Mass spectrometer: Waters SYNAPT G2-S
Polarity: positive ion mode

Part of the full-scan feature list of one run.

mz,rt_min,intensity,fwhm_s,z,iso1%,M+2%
257.185,10.56,2.5e2,2,-,-,-
449.229,10.56,3.0e2,2,-,-,-
433.257,10.58,3.7e2,3,-,-,-
463.247,10.58,4.8e2,8,-,-,-
213.159,10.61,2.4e2,4,-,-,-
493.254,10.62,3.5e2,5,-,-,-
268.663,10.63,2.9e2,1,-,-,-
535.315,10.63,2.5e2,4,-,-,-
393.206,10.64,2.8e2,8,-,-,-
279.093,10.64,3.2e2,2,-,-,-
231.636,10.64,3.7e2,10,-,-,-
333.148,10.64,2.6e2,2,-,-,-
408.222,10.64,4.7e2,2,-,-,-
448.244,10.64,3.7e2,2,-,-,-
230.053,10.67,4.2e2,16,-,-,-
254.165,10.67,4.2e2,1,-,-,-
352.201,10.68,4.6e2,3,-,-,-
148.013,10.68,3.8e2,1,-,-,-
257.187,10.68,3.8e2,1,-,-,-
291.138,10.70,4.4e2,2,-,-,-
493.263,10.71,4.1e2,2,-,-,-
418.235,10.71,2.5e2,2,-,-,-
435.235,10.71,2.5e2,3,-,-,-
408.225,10.72,4.7e2,6,-,-,-
148.016,10.72,2.6e2,3,-,-,-
189.056,10.73,3.8e2,2,1,23,-
449.225,10.73,2.5e2,2,-,-,-
69.034,10.73,4.2e2,12,-,-,-
268.164,10.73,4.0e2,2,2,29,-
478.266,10.75,3.3e2,3,-,-,-
418.239,10.75,2.6e2,1,-,-,-
352.202,10.76,2.4e2,1,-,-,-
254.164,10.76,3.1e2,2,-,-,-
260.165,10.77,2.8e2,1,-,-,-
463.243,10.77,2.4e2,2,-,-,-
355.127,10.78,3.1e2,2,-,-,-
268.161,10.78,3.8e2,5,-,-,-
409.219,10.78,2.7e2,1,-,-,-
255.171,10.79,2.6e2,4,-,-,-
213.161,10.79,3.0e2,9,-,-,-
435.232,10.79,2.7e2,1,-,-,-
448.248,10.80,4.4e2,5,-,-,-
149.009,10.80,2.5e2,4,-,-,-
353.196,10.84,2.6e2,4,-,-,-
237.632,10.84,4.6e2,4,-,-,-
352.193,10.85,4.0e2,2,-,-,-
98.976,10.85,2.6e2,1,-,-,-
408.220,10.85,3.8e2,6,-,-,-
393.205,10.85,2.7e2,6,-,-,-
478.263,10.85,3.2e2,2,-,-,-
489.272,10.86,2.7e2,2,-,-,-
451.246,10.86,3.2e2,1,-,-,-
254.165,10.87,3.5e2,1,-,-,-
355.127,10.87,2.7e2,2,-,-,-
279.094,10.89,4.1e2,2,-,-,-
434.227,10.89,2.7e2,3,-,-,-
165.022,10.89,4.8e2,2,-,-,-
306.138,10.89,3.5e2,1,-,-,-
451.245,10.90,3.1e2,1,-,-,-
124.040,10.90,2.4e2,1,-,-,-
493.258,10.90,4.9e2,5,1,21,-
111.092,10.91,2.4e2,2,-,-,-
148.015,10.93,3.7e2,3,-,-,-
148.011,10.94,4.7e2,1,-,-,-
433.257,10.94,4.0e2,1,-,-,-
260.166,10.95,3.5e2,1,-,-,-
111.092,10.95,2.6e2,3,-,-,-
268.161,10.96,3.5e2,4,-,-,-
148.014,10.96,3.5e2,2,-,-,-
435.240,10.96,2.7e2,2,-,-,-
231.639,10.98,2.7e2,2,-,-,-
306.138,10.98,2.8e2,3,-,-,-
254.164,10.99,3.6e2,4,-,-,-
325.196,10.99,3.4e2,1,-,-,-
231.636,11.01,3.8e2,5,-,-,-
479.241,11.01,2.9e2,1,-,-,-
355.130,11.01,3.8e2,5,-,-,-
291.137,11.01,3.6e2,8,-,-,-
111.092,11.01,2.8e2,1,-,-,-
448.248,11.02,3.4e2,4,-,-,-
434.241,11.06,3.2e2,3,-,-,-
257.187,11.06,2.7e2,5,-,-,-
213.161,11.07,3.7e2,4,-,-,-
148.013,11.07,3.4e2,1,-,-,-
435.240,11.07,2.4e2,2,-,-,-
478.265,11.07,4.2e2,2,-,-,-
408.228,11.08,3.5e2,2,-,-,-
255.170,11.09,2.7e2,3,-,-,-
148.012,11.09,3.0e2,1,-,-,-
450.232,11.09,2.5e2,3,-,-,-
463.252,11.10,4.2e2,2,-,-,-
349.185,11.11,3.0e2,2,-,-,-
168.619,11.11,2.7e2,3,-,-,-
408.217,11.12,3.3e2,4,-,-,-
165.022,11.13,3.8e2,2,-,-,-
489.274,11.13,2.7e2,4,-,-,-
479.247,11.13,2.4e2,2,-,-,-
423.250,11.13,2.8e2,2,-,-,-
478.265,11.14,3.4e2,1,-,-,-
397.279,11.15,2.9e2,1,-,-,-
463.254,11.15,4.3e2,2,-,-,-
451.249,11.16,2.8e2,1,-,-,-
450.237,11.16,2.7e2,1,-,-,-
327.200,11.16,3.1e2,2,-,-,-
279.094,11.17,3.3e2,8,-,-,-
260.164,11.17,3.0e2,2,-,-,-
268.160,11.19,4.2e2,1,-,-,-
349.180,11.19,3.2e2,2,-,-,-
489.278,11.19,2.4e2,2,-,-,-
325.196,11.20,2.5e2,2,-,-,-
489.271,11.20,2.4e2,2,-,-,-
254.167,11.21,2.4e2,2,-,-,-
291.137,11.21,4.4e2,2,-,-,-
418.238,11.21,3.4e2,2,-,-,-
409.229,11.21,2.7e2,2,-,-,-
433.256,11.21,2.6e2,5,-,-,-
257.187,11.22,3.3e2,2,-,-,-
148.013,11.22,4.2e2,6,-,-,-
423.254,11.22,2.9e2,2,-,-,-
161.028,11.22,4.7e2,6,-,-,-
353.192,11.22,3.2e2,2,-,-,-
237.633,11.23,3.3e2,1,-,-,-
254.162,11.23,3.2e2,2,-,-,-
69.034,11.24,4.8e2,3,-,-,-
189.059,11.29,4.0e2,5,-,-,-
409.222,11.30,2.6e2,2,-,-,-
489.276,11.31,2.4e2,4,-,-,-
291.137,11.32,4.0e2,2,-,-,-
448.249,11.33,4.6e2,2,-,-,-
254.164,11.33,2.9e2,2,-,-,-
165.022,11.34,2.6e2,4,-,-,-
325.197,11.35,3.3e2,2,-,-,-
221.029,11.35,2.6e2,1,-,-,-
423.254,11.36,3.0e2,1,-,-,-
464.247,11.37,2.7e2,2,-,-,-
451.251,11.37,2.4e2,3,-,-,-
231.635,11.38,4.1e2,1,-,-,-
189.059,11.38,4.1e2,2,-,-,-
148.014,11.38,3.3e2,2,-,-,-
433.257,11.38,3.5e2,2,-,-,-
98.976,11.39,2.8e2,2,-,-,-
306.138,11.40,3.2e2,2,-,-,-
489.274,11.40,3.7e2,1,-,-,-
255.171,11.41,2.4e2,4,-,-,-
434.231,11.41,2.5e2,1,-,-,-
213.160,11.42,3.7e2,8,-,-,-
306.139,11.42,3.7e2,1,-,-,-
418.234,11.42,2.6e2,3,-,-,-
168.619,11.42,2.8e2,2,-,-,-
257.186,11.42,2.4e2,4,-,-,-
268.163,11.43,3.4e2,1,-,-,-
189.058,11.43,3.4e2,2,-,-,-
494.264,11.44,2.7e2,2,-,-,-
165.022,11.44,2.5e2,1,-,-,-
349.175,11.45,2.5e2,3,-,-,-
148.012,11.46,3.2e2,4,-,-,-
279.094,11.49,3.7e2,10,-,-,-
260.165,11.49,3.0e2,4,-,-,-
255.171,11.49,3.6e2,3,-,-,-
423.252,11.50,3.0e2,2,-,-,-
254.163,11.50,4.4e2,1,-,-,-
165.024,11.50,2.5e2,1,-,-,-
397.282,11.51,2.4e2,6,-,-,-
111.092,11.52,2.4e2,1,-,-,-
355.129,11.52,3.7e2,2,-,-,-
148.015,11.52,2.6e2,2,-,-,-
168.103,11.52,2.4e2,1,-,-,-
451.246,11.53,2.5e2,5,-,-,-
230.050,11.53,2.7e2,3,-,-,-
409.226,11.53,2.4e2,2,-,-,-
237.636,11.54,3.2e2,3,-,-,-
303.068,11.54,2.4e2,2,-,-,-
333.148,11.55,2.8e2,2,-,-,-
325.195,11.55,2.7e2,5,-,-,-
433.258,11.56,4.7e2,2,-,-,-
98.976,11.56,2.6e2,3,-,-,-
489.275,11.57,3.3e2,2,-,-,-
434.231,11.57,2.9e2,1,-,-,-
478.266,11.58,4.8e2,3,-,-,-
279.094,11.58,3.1e2,3,-,-,-
255.171,11.58,3.0e2,4,-,-,-
303.069,11.58,2.5e2,4,-,-,-
349.179,11.59,3.5e2,1,1,29,-
304.191,11.59,2.8e2,1,-,-,-
279.097,11.59,2.6e2,1,-,-,-
418.237,11.60,3.5e2,5,1,39,-
260.165,11.60,4.1e2,4,-,-,-
355.131,11.61,3.0e2,5,-,-,-
306.138,11.61,2.4e2,7,-,-,-
230.053,11.64,3.1e2,9,-,-,-
168.618,11.64,3.0e2,2,-,-,-
489.275,11.64,3.0e2,5,-,-,-
478.271,11.64,2.7e2,1,-,-,-
255.171,11.64,2.6e2,3,-,-,-
69.035,11.66,4.0e2,2,-,-,-
448.251,11.66,3.1e2,1,-,-,-
434.249,11.66,2.7e2,3,-,-,-
302.690,11.67,2.5e2,4,-,-,-
189.059,11.68,4.0e2,5,-,-,-
148.011,11.68,2.5e2,3,-,-,-
479.243,11.68,2.4e2,4,-,-,-
255.170,11.68,2.8e2,4,-,-,-
464.248,11.71,2.6e2,3,-,-,-
273.664,11.71,2.4e2,7,-,-,-
254.165,11.72,3.9e2,5,-,-,-
418.238,11.72,2.6e2,6,-,-,-
306.136,11.72,2.8e2,3,-,-,-
237.635,11.73,4.8e2,1,-,-,-
448.248,11.73,4.5e2,3,-,-,-
260.165,11.74,2.9e2,3,-,-,-
434.242,11.74,4.8e2,2,-,-,-
355.130,11.74,3.8e2,2,-,-,-
494.260,11.74,2.9e2,1,-,-,-
165.022,11.75,3.6e2,2,-,-,-
408.227,11.75,4.4e2,2,-,-,-
479.244,11.75,2.7e2,1,-,-,-
325.195,11.75,2.5e2,5,2,41,-
449.227,11.76,2.9e2,2,-,-,-
255.171,11.76,3.1e2,2,-,-,-
433.256,11.77,4.1e2,5,-,-,-
494.263,11.78,3.0e2,2,-,-,-
315.140,11.79,2.5e2,1,-,-,-
397.280,11.79,3.5e2,1,-,-,-
165.022,11.79,3.2e2,1,-,-,-
302.691,11.79,2.6e2,1,-,-,-
388.180,11.79,2.5e2,1,-,-,-
231.636,11.79,3.8e2,1,-,-,-
494.257,11.80,2.7e2,1,-,-,-
435.239,11.80,3.5e2,1,-,-,-
291.137,11.82,4.7e2,1,1,16,-
279.094,11.82,3.4e2,3,-,-,-
303.070,11.82,2.4e2,7,-,-,-
189.058,11.82,4.8e2,2,-,-,-
237.634,11.83,3.1e2,1,-,-,-
489.273,11.83,3.9e2,12,1,40,-
489.268,11.83,3.0e2,2,-,-,-
260.164,11.84,3.9e2,4,-,-,-
355.134,11.85,2.6e2,3,-,-,-
494.260,11.85,2.4e2,1,-,-,-
464.249,11.86,3.5e2,3,-,-,-
423.252,11.87,3.6e2,3,-,-,-
237.636,11.87,3.3e2,2,-,-,-
423.257,11.87,2.7e2,4,-,-,-
433.254,11.88,4.3e2,4,-,-,-
255.171,11.88,2.7e2,1,-,-,-
325.196,11.88,3.3e2,4,-,-,-
408.216,11.89,3.2e2,4,-,-,-
352.200,11.90,4.2e2,6,-,-,-
273.663,11.90,2.6e2,3,-,-,-
98.976,11.93,3.3e2,3,-,-,-
433.260,11.93,2.5e2,4,-,-,-
423.252,11.94,3.2e2,5,-,-,-
237.636,11.94,2.9e2,3,-,-,-
165.021,11.95,3.0e2,4,-,-,-
387.195,11.95,2.7e2,5,-,-,-
161.027,11.96,4.3e2,5,-,-,-
231.636,11.96,3.1e2,4,-,-,-
260.167,11.98,3.5e2,1,-,-,-
230.053,11.98,3.3e2,6,-,-,-
434.244,11.98,3.0e2,2,1,42,-
464.249,11.98,3.0e2,2,-,-,-
199.145,11.99,2.4e2,1,-,-,-
418.238,11.99,4.5e2,4,-,-,-
168.619,12.00,3.8e2,1,-,-,-
423.248,12.00,3.1e2,2,-,-,-
349.178,12.00,2.9e2,4,-,-,-
493.255,12.00,3.7e2,2,-,-,-
318.187,12.00,2.9e2,1,-,-,-
165.022,12.00,3.0e2,2,-,-,-
294.668,12.01,2.6e2,2,-,-,-
325.197,12.01,2.6e2,4,-,-,-
434.231,12.02,3.9e2,2,-,-,-
423.253,12.02,3.4e2,2,-,-,-
433.256,12.02,4.1e2,3,-,-,-
260.164,12.03,4.2e2,2,-,-,-
352.197,12.04,4.8e2,1,-,-,-
237.635,12.04,3.0e2,4,-,-,-
317.197,12.04,3.2e2,2,-,-,-
189.058,12.05,4.2e2,1,-,-,-
435.243,12.05,2.8e2,1,-,-,-
165.023,12.05,2.6e2,2,-,-,-
397.281,12.05,3.2e2,3,-,-,-
231.634,12.06,2.7e2,3,-,-,-
260.164,12.07,3.6e2,1,-,-,-
231.636,12.08,4.0e2,2,-,-,-
418.234,12.08,4.0e2,2,-,-,-
408.216,12.08,2.9e2,6,-,-,-
304.190,12.08,2.5e2,3,-,-,-
325.198,12.08,2.4e2,1,-,-,-
388.182,12.08,2.4e2,2,-,-,-
464.250,12.09,4.5e2,4,-,-,-
161.027,12.10,3.9e2,5,-,-,-
489.274,12.10,3.7e2,8,-,-,-
434.245,12.10,3.2e2,1,-,-,-
519.316,12.10,2.6e2,1,-,-,-
254.666,12.10,2.7e2,2,-,-,-
450.233,12.11,3.1e2,1,-,-,-
494.264,12.11,3.1e2,3,-,-,-
189.058,12.11,2.8e2,6,-,-,-
168.618,12.11,2.4e2,4,-,-,-
260.167,12.11,2.9e2,3,-,-,-
298.107,12.11,2.4e2,1,-,-,-
423.253,12.11,4.1e2,3,-,-,-
165.022,12.11,3.2e2,2,-,-,-
317.196,12.12,2.4e2,3,-,-,-
279.094,12.15,4.3e2,2,-,-,-
260.165,12.16,3.6e2,2,-,-,-
148.013,12.17,2.4e2,1,-,-,-
397.281,12.17,3.5e2,4,-,-,-
352.199,12.17,3.4e2,2,-,-,-
237.636,12.17,2.8e2,5,-,-,-
418.236,12.18,4.8e2,2,-,-,-
303.068,12.18,2.4e2,2,-,-,-
448.252,12.19,2.6e2,2,-,-,-
408.216,12.19,3.2e2,1,-,-,-
168.103,12.19,2.4e2,1,-,-,-
325.196,12.19,3.9e2,2,2,47,-
270.218,12.20,3.7e2,5,-,-,-
168.618,12.20,3.0e2,1,-,-,-
479.244,12.20,2.5e2,3,-,-,-
408.221,12.21,4.9e2,1,-,-,-
381.287,12.22,2.4e2,3,-,-,-
168.618,12.23,3.3e2,1,-,-,-
325.196,12.23,2.7e2,1,-,-,-
98.976,12.23,2.9e2,2,-,-,-
478.259,12.24,3.9e2,2,-,-,-
302.690,12.24,3.0e2,1,-,-,-
279.094,12.24,4.5e2,5,-,-,-
161.028,12.25,4.5e2,1,-,-,-
408.227,12.25,3.5e2,1,-,-,-
489.273,12.27,4.1e2,1,-,-,-
231.634,12.27,2.8e2,1,-,-,-
352.199,12.27,3.8e2,2,-,-,-
397.286,12.27,2.6e2,2,-,-,-
507.323,12.27,2.4e2,1,-,-,-
69.034,12.28,3.3e2,1,-,-,-
318.188,12.28,2.4e2,3,-,-,-
317.198,12.29,3.0e2,1,-,-,-
303.069,12.30,2.8e2,2,-,-,-
189.058,12.30,2.8e2,2,-,-,-
464.251,12.31,3.2e2,3,1,41,-
231.634,12.32,3.1e2,4,-,-,-
562.316,12.32,2.6e2,2,-,-,-
352.198,12.33,3.1e2,8,-,-,-
432.206,12.33,2.5e2,2,-,-,-
450.236,12.33,2.5e2,3,-,-,-
388.255,12.34,3.4e2,6,-,-,-
371.228,12.34,3.7e2,7,-,-,-
534.299,12.34,2.9e2,3,-,-,-
98.976,12.34,2.6e2,5,-,-,-
397.279,12.37,2.7e2,3,-,-,-
304.190,12.37,2.6e2,2,-,-,-
397.284,12.38,3.6e2,4,-,-,-
479.267,12.38,2.8e2,3,-,-,-
433.260,12.39,4.2e2,1,-,-,-
325.196,12.39,3.7e2,4,-,-,-
408.218,12.40,2.5e2,1,-,-,-
260.165,12.40,2.8e2,2,-,-,-
168.618,12.40,2.5e2,1,-,-,-
317.198,12.41,2.5e2,1,-,-,-
237.636,12.42,2.7e2,3,-,-,-
435.238,12.42,2.7e2,2,-,-,-
493.255,12.42,4.2e2,3,-,-,-
464.254,12.43,2.4e2,1,-,-,-
464.249,12.43,3.9e2,2,-,-,-
317.202,12.43,2.6e2,2,-,-,-
423.252,12.44,4.2e2,2,-,-,-
489.271,12.44,3.7e2,2,-,-,-
189.058,12.44,3.1e2,2,-,-,-
231.636,12.44,2.5e2,1,-,-,-
161.027,12.45,4.2e2,2,-,-,-
279.096,12.45,3.6e2,1,-,-,-
302.692,12.45,4.1e2,1,-,-,-
260.166,12.46,3.8e2,2,-,-,-
418.242,12.47,3.1e2,3,-,-,-
161.026,12.47,2.8e2,2,-,-,-
434.244,12.48,4.7e2,3,-,-,-
388.180,12.48,2.5e2,2,-,-,-
148.013,12.48,2.4e2,3,-,-,-
434.232,12.49,3.8e2,2,-,-,-
325.197,12.49,4.1e2,1,-,-,-
168.619,12.50,2.9e2,2,-,-,-
260.164,12.50,3.9e2,1,-,-,-
534.285,12.51,3.3e2,1,-,-,-
489.276,12.52,3.4e2,4,-,-,-
273.664,12.52,3.0e2,1,-,-,-
254.167,12.53,3.3e2,2,-,-,-
476.275,12.53,2.6e2,2,-,-,-
489.275,12.54,4.6e2,4,-,-,-
161.029,12.55,3.2e2,2,-,-,-
423.260,12.55,2.6e2,2,-,-,-
254.164,12.55,4.5e2,3,-,-,-
260.162,12.59,2.7e2,3,-,-,-
408.222,12.59,3.7e2,6,-,-,-
389.211,12.59,2.6e2,9,-,-,-
464.250,12.60,3.0e2,6,-,-,-
562.320,12.60,2.4e2,3,-,-,-
161.027,12.62,3.4e2,5,-,-,-
352.197,12.62,2.8e2,6,-,-,-
231.636,12.62,2.6e2,6,-,-,-
